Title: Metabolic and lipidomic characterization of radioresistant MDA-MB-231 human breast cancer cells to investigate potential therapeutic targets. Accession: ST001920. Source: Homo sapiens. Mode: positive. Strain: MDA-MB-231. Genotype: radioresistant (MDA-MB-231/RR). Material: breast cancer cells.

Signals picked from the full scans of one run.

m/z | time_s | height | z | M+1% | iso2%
833.9 | 5 | 2.1e4 | - | - | -
504.6 | 5 | 1.9e4 | - | - | -
609.8 | 5 | 1.8e4 | - | - | -
772.6 | 5 | 2.9e4 | - | - | -
792.3 | 5 | 2.1e4 | - | - | -
813.7 | 5 | 2.0e4 | - | - | -
1038.0 | 5 | 1.8e4 | - | - | -
986.3 | 5 | 2.5e4 | - | - | -
798.6 | 5 | 2.3e4 | - | - | -
838.7 | 5 | 2.3e4 | - | - | -
750.3 | 5 | 2.0e4 | - | - | -
777.3 | 5 | 1.9e4 | - | - | -
609.8 | 5 | 3.1e4 | - | - | -
706.6 | 5 | 2.6e4 | - | - | -
931.5 | 5 | 2.3e4 | - | - | -
832.8 | 5 | 2.2e4 | - | - | -
705.5 | 5 | 2.0e4 | - | - | -
835.8 | 5 | 2.0e4 | - | - | -
780.2 | 5 | 1.9e4 | - | - | -
762.4 | 5 | 3.6e4 | - | - | -
1056.5 | 5 | 1.8e4 | - | - | -
592.5 | 5 | 3.3e4 | - | - | -
1036.5 | 5 | 3.2e4 | - | - | -
843.4 | 5 | 2.2e4 | - | - | -
622.7 | 5 | 2.1e4 | - | - | -
590.6 | 5 | 2.1e4 | - | - | -
792.6 | 5 | 2.1e4 | 1 | 57 | -
607.8 | 5 | 2.1e4 | - | - | -
623.0 | 5 | 2.0e4 | - | - | -
1168.3 | 5 | 2.0e4 | 1 | 91 | -
1041.2 | 5 | 1.9e4 | - | - | -
576.2 | 5 | 1.9e4 | - | - | -
944.2 | 5 | 1.8e4 | 1 | 76 | -
1157.1 | 5 | 1.8e4 | 1 | 68 | -
817.5 | 6 | 3.0e4 | - | - | -
805.4 | 6 | 2.6e4 | - | - | -
837.4 | 6 | 2.2e4 | - | - | -
1087.3 | 6 | 2.1e4 | - | - | -
593.1 | 6 | 2.9e4 | - | - | -
624.1 | 6 | 2.5e4 | - | - | -
985.6 | 6 | 2.2e4 | - | - | -
766.3 | 6 | 2.2e4 | - | - | -
668.1 | 6 | 1.9e4 | - | - | -
1128.8 | 6 | 1.9e4 | - | - | -
782.5 | 6 | 3.2e4 | - | - | -
835.0 | 6 | 2.2e4 | - | - | -
639.2 | 6 | 1.8e4 | - | - | -
523.0 | 6 | 2.1e4 | - | - | -
610.8 | 6 | 3.5e4 | - | - | -
721.3 | 6 | 2.7e4 | - | - | -
614.8 | 6 | 2.2e4 | - | - | -
826.7 | 6 | 1.9e4 | - | - | -
721.2 | 6 | 1.9e4 | - | - | -
598.7 | 6 | 1.8e4 | - | - | -
585.2 | 6 | 2.9e4 | - | - | -
754.4 | 6 | 2.7e4 | - | - | -
564.1 | 6 | 2.2e4 | - | - | -
1015.3 | 6 | 2.2e4 | - | - | -
1034.2 | 6 | 2.3e4 | - | - | -
686.0 | 6 | 1.8e4 | - | - | -
703.4 | 6 | 2.6e4 | - | - | -
812.4 | 6 | 2.3e4 | - | - | -
578.2 | 6 | 2.3e4 | - | - | -
987.6 | 6 | 2.1e4 | - | - | -
744.4 | 6 | 2.1e4 | - | - | -
625.7 | 6 | 2.1e4 | - | - | -
595.9 | 6 | 2.1e4 | - | - | -
504.6 | 6 | 2.1e4 | - | - | -
684.1 | 6 | 2.0e4 | - | - | -
610.5 | 7 | 3.4e4 | - | - | -
610.1 | 7 | 3.1e4 | - | - | -
1074.6 | 7 | 2.5e4 | - | - | -
748.7 | 7 | 2.4e4 | - | - | -
577.9 | 7 | 2.3e4 | - | - | -
1088.3 | 7 | 2.0e4 | - | - | -
876.5 | 7 | 1.9e4 | - | - | -
615.1 | 7 | 1.8e4 | - | - | -
1033.3 | 7 | 1.8e4 | 1 | 95 | -
796.3 | 7 | 2.6e4 | - | - | -
985.9 | 7 | 2.3e4 | - | - | -
592.0 | 7 | 2.3e4 | - | - | -
822.0 | 7 | 2.2e4 | - | - | -
794.7 | 7 | 2.2e4 | - | - | -
1038.7 | 7 | 2.1e4 | 1 | 80 | -
812.9 | 7 | 2.0e4 | - | - | -
576.0 | 7 | 2.0e4 | - | - | -
1008.0 | 7 | 1.8e4 | - | - | -
608.8 | 7 | 3.5e4 | - | - | -
759.6 | 7 | 3.4e4 | - | - | -
895.4 | 7 | 2.6e4 | - | - | -
703.0 | 7 | 2.1e4 | - | - | -
792.9 | 7 | 2.0e4 | - | - | -
1059.2 | 7 | 1.8e4 | - | - | -
824.8 | 7 | 2.4e4 | - | - | -
790.2 | 7 | 2.0e4 | - | - | -
622.6 | 7 | 1.9e4 | - | - | -
733.3 | 7 | 3.2e4 | - | - | -
748.4 | 7 | 2.5e4 | - | - | -
626.7 | 7 | 2.5e4 | - | - | -
532.4 | 7 | 2.3e4 | - | - | -
1041.6 | 7 | 2.2e4 | - | - | -
680.2 | 7 | 2.0e4 | - | - | -
607.2 | 7 | 2.0e4 | - | - | -
987.4 | 7 | 1.9e4 | - | - | -
730.5 | 7 | 1.9e4 | - | - | -
622.3 | 7 | 1.8e4 | - | - | -
823.3 | 7 | 2.0e4 | - | - | -
625.0 | 7 | 3.3e4 | - | - | -
1043.2 | 7 | 2.1e4 | - | - | -
1040.7 | 7 | 2.1e4 | - | - | -
1169.1 | 7 | 2.0e4 | - | - | -
808.5 | 7 | 3.1e4 | - | - | -
746.7 | 7 | 3.0e4 | - | - | -
613.1 | 7 | 2.8e4 | - | - | -
986.3 | 7 | 2.5e4 | - | - | -
825.7 | 7 | 2.3e4 | - | - | -
735.0 | 7 | 2.1e4 | - | - | -
640.4 | 7 | 2.1e4 | - | - | -
780.3 | 7 | 2.0e4 | - | - | -
484.9 | 7 | 1.8e4 | - | - | -
794.8 | 7 | 1.8e4 | - | - | -
614.9 | 8 | 2.5e4 | - | - | -
579.7 | 8 | 2.3e4 | - | - | -
606.9 | 8 | 2.1e4 | - | - | -
640.1 | 8 | 1.9e4 | - | - | -
733.5 | 8 | 3.6e4 | - | - | -
1035.6 | 8 | 3.1e4 | 1 | 83 | -
613.1 | 8 | 2.9e4 | 1 | 46 | -
1057.9 | 8 | 1.8e4 | - | - | -
785.1 | 8 | 3.2e4 | - | - | -
810.6 | 8 | 2.9e4 | - | - | -
798.7 | 8 | 2.2e4 | - | - | -
986.6 | 8 | 2.2e4 | - | - | -
744.5 | 8 | 2.1e4 | - | - | -
747.5 | 8 | 2.5e4 | - | - | -
809.4 | 8 | 2.1e4 | - | - | -
631.0 | 8 | 1.9e4 | - | - | -
804.6 | 8 | 3.6e4 | - | - | -
774.8 | 8 | 2.9e4 | - | - | -
1008.9 | 8 | 2.8e4 | - | - | -
730.5 | 8 | 2.2e4 | - | - | -
918.4 | 8 | 2.0e4 | - | - | -
752.4 | 8 | 1.8e4 | - | - | -
680.8 | 8 | 1.8e4 | - | - | -
586.3 | 8 | 1.8e4 | - | - | -
1037.2 | 8 | 2.5e4 | - | - | -
639.0 | 8 | 2.0e4 | - | - | -
830.7 | 8 | 1.9e4 | - | - | -
606.0 | 8 | 1.8e4 | - | - | -
508.7 | 8 | 3.1e4 | - | - | -
1035.1 | 8 | 2.8e4 | - | - | -
763.7 | 8 | 2.0e4 | - | - | -
1054.9 | 8 | 1.8e4 | - | - | -
790.5 | 8 | 2.8e4 | - | - | -
522.7 | 8 | 2.8e4 | - | - | -
840.8 | 8 | 2.5e4 | - | - | -
1155.7 | 8 | 2.1e4 | - | - | -
1032.9 | 8 | 2.1e4 | 1 | 74 | -
754.5 | 8 | 2.0e4 | - | - | -
904.6 | 8 | 1.9e4 | - | - | -
630.9 | 8 | 1.8e4 | - | - | -
784.2 | 8 | 1.8e4 | - | - | -
825.3 | 8 | 1.8e4 | - | - | -
815.6 | 9 | 3.2e4 | - | - | -
703.5 | 9 | 3.1e4 | - | - | -
820.8 | 9 | 3.0e4 | - | - | -
764.7 | 9 | 2.7e4 | - | - | -
748.8 | 9 | 2.7e4 | - | - | -
810.6 | 9 | 2.6e4 | - | - | -
641.6 | 9 | 2.4e4 | 1 | 45 | -
531.7 | 9 | 2.1e4 | - | - | -
1015.0 | 9 | 1.9e4 | - | - | -
722.5 | 9 | 1.8e4 | - | - | -
768.4 | 9 | 3.0e4 | - | - | -
985.3 | 9 | 2.8e4 | - | - | -
718.5 | 9 | 2.8e4 | - | - | -
706.5 | 9 | 2.7e4 | 1 | 66 | -
795.4 | 9 | 2.6e4 | - | - | -
1041.7 | 9 | 2.4e4 | - | - | -
766.4 | 9 | 2.2e4 | - | - | -
780.7 | 9 | 2.0e4 | - | - | -
1038.2 | 9 | 1.9e4 | - | - | -
592.7 | 9 | 3.3e4 | - | - | -
748.5 | 9 | 2.4e4 | - | - | -
575.7 | 9 | 2.1e4 | - | - | -
623.3 | 9 | 1.9e4 | - | - | -
1055.2 | 9 | 1.9e4 | - | - | -
799.7 | 9 | 3.1e4 | - | - | -
795.5 | 9 | 2.1e4 | - | - | -
685.2 | 9 | 2.1e4 | - | - | -
1007.5 | 9 | 1.9e4 | - | - | -
817.2 | 9 | 3.1e4 | - | - | -
594.2 | 9 | 2.8e4 | - | - | -
733.7 | 9 | 2.8e4 | - | - | -
810.1 | 9 | 2.6e4 | - | - | -
532.5 | 9 | 2.1e4 | - | - | -
777.3 | 9 | 2.6e4 | - | - | -
585.0 | 9 | 2.5e4 | - | - | -
684.0 | 9 | 2.3e4 | - | - | -
1044.4 | 9 | 2.1e4 | - | - | -
